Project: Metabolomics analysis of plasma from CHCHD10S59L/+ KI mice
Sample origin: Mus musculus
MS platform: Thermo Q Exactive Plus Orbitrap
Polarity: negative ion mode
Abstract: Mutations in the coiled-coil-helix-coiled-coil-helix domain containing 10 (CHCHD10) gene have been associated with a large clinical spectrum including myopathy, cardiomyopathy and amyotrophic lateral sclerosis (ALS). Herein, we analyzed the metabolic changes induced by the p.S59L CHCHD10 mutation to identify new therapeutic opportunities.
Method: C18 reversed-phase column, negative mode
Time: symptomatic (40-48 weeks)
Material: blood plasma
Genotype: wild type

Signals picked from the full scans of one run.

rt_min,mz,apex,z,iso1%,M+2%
0.02,98.906,4.7e5,-,-,-
0.02,326.830,1.2e6,1,9,33
0.02,482.790,9.5e5,-,-,-
0.02,334.864,8.7e5,-,-,-
0.02,408.789,7.6e5,-,-,-
0.02,335.862,7.1e5,-,-,-
0.02,554.719,6.2e5,-,-,-
0.02,298.835,5.6e5,-,-,-
0.02,262.859,4.8e5,-,-,-
0.02,306.869,4.5e5,-,-,-
0.02,424.784,4.3e5,-,-,-
0.02,349.868,4.2e5,-,-,-
0.02,498.785,4.2e5,-,-,-
0.02,386.842,2.6e5,-,-,-
0.02,484.790,2.4e5,-,-,-
0.02,280.869,2.2e5,-,-,-
0.02,340.836,2.0e5,-,-,-
0.03,321.873,5.5e5,1,13,-
0.07,362.876,2.5e5,-,-,-
0.11,162.838,5.2e5,-,-,-
0.11,141.867,2.1e5,-,-,-
0.13,160.841,5.4e5,1,5,-
0.24,96.968,3.2e5,-,-,-
0.24,118.926,2.6e5,-,-,-
0.27,170.832,4.8e5,1,7,42
0.27,119.034,3.8e5,-,-,-
0.27,168.835,2.9e5,-,-,-
0.31,290.854,3.0e5,-,-,-
0.34,102.947,2.4e5,-,-,-
0.36,306.860,1.9e5,-,-,-
0.36,136.891,4.7e5,-,-,-
0.36,257.857,2.7e5,-,-,-
0.36,100.925,2.5e5,-,-,-
0.39,199.850,2.0e5,-,-,-
0.40,348.860,2.8e5,-,-,-
0.43,119.034,3.9e5,-,-,-
0.44,159.893,3.4e5,-,-,-
0.44,156.894,3.2e5,-,-,-
0.44,162.893,4.7e5,-,-,-
0.45,68.994,6.5e5,-,-,-
